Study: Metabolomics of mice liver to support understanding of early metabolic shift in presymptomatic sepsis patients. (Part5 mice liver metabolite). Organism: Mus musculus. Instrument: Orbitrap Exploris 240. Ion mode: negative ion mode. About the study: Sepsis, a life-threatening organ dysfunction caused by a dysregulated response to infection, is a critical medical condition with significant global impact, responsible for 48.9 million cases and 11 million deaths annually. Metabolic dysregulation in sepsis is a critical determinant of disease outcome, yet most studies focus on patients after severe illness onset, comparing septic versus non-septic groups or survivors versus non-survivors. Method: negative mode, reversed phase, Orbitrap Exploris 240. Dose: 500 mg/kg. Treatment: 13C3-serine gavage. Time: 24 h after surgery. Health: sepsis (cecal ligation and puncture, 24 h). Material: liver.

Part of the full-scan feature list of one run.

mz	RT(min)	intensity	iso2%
290.115	6.36	3.5e5	-
462.182	6.36	3.2e5	-
121.029	6.36	1.3e5	-
869.453	6.36	9.7e4	-
910.465	6.36	6.8e4	-
639.362	6.36	6.2e4	-
228.088	6.36	5.2e4	-
582.326	6.37	3.8e5	-
165.019	6.37	2.9e5	-
471.189	6.37	1.3e5	-
508.192	6.37	6.2e4	-
430.177	6.37	5.3e4	-
394.198	6.37	5.2e4	-
327.135	6.38	2.8e5	-
331.141	6.38	2.3e5	-
408.063	6.38	1.9e5	-
317.126	6.38	1.4e5	-
398.034	6.38	1.1e5	-
689.339	6.38	9.2e4	-
501.182	6.38	9.1e4	-
92.920	6.38	7.9e4	-
387.189	6.38	7.3e4	-
485.223	6.38	7.0e4	-
259.130	6.38	7.0e4	-
260.104	6.38	6.7e4	-
138.056	6.38	6.3e4	-
423.166	6.38	5.9e4	-
159.916	6.38	5.8e4	-
364.188	6.39	3.5e5	-
808.477	6.39	1.3e5	-
401.204	6.39	1.2e5	-
630.288	6.39	7.7e4	-
831.480	6.39	7.5e4	-
949.456	6.39	5.9e4	-
487.203	6.39	5.6e4	-
431.215	6.40	5.3e4	-
274.120	6.41	2.1e5	-
619.274	6.41	1.9e5	-
372.214	6.41	1.9e5	-
418.124	6.41	1.4e5	-
391.116	6.41	1.3e5	-
358.198	6.41	1.3e5	-
344.219	6.41	1.1e5	-
277.123	6.41	9.7e4	-
313.099	6.41	5.8e4	-
385.246	6.42	2.0e5	-
300.193	6.42	1.8e5	-
699.405	6.42	1.6e5	-
834.485	6.42	1.4e5	-
647.327	6.42	1.4e5	-
499.239	6.42	1.2e5	-
406.050	6.42	1.1e5	-
334.177	6.42	1.0e5	-
414.186	6.42	9.9e4	-
832.471	6.42	9.8e4	-
537.242	6.42	9.6e4	-
336.170	6.42	7.2e4	-
346.198	6.42	5.7e4	-
267.947	6.44	8.8e4	-
784.378	6.44	7.2e4	-
804.425	6.44	6.5e4	-
428.194	6.44	5.6e4	-
438.073	6.45	1.8e5	-
407.144	6.45	1.6e5	-
134.061	6.45	1.4e5	-
360.178	6.45	1.0e5	-
882.456	6.45	9.9e4	-
390.171	6.45	9.7e4	-
428.045	6.45	9.0e4	-
393.075	6.45	8.8e4	-
383.047	6.45	8.0e4	-
422.193	6.45	6.6e4	-
277.976	6.45	6.1e4	-
246.038	6.45	5.2e4	-
945.498	6.45	5.0e4	-
268.096	6.46	3.5e5	-
377.041	6.46	3.4e5	-
367.013	6.46	2.7e5	-
331.036	6.46	2.3e5	-
158.082	6.46	1.6e5	-
332.125	6.46	1.6e5	-
366.180	6.46	1.5e5	-
213.964	6.46	1.5e5	-
270.093	6.46	1.1e5	-
278.125	6.46	1.1e5	-
393.200	6.46	9.1e4	-
356.984	6.46	8.9e4	-
314.209	6.47	2.4e5	-
465.185	6.47	2.0e5	-
428.288	6.47	8.5e4	-
392.183	6.47	6.8e4	-
428.202	6.47	6.7e4	-
389.187	6.47	5.5e4	-
644.363	6.47	5.2e4	-
378.065	6.48	2.4e5	-
348.160	6.48	1.1e5	-
333.068	6.48	9.1e4	-
486.257	6.48	8.8e4	-
476.169	6.48	7.6e4	-
369.044	6.48	7.0e4	-
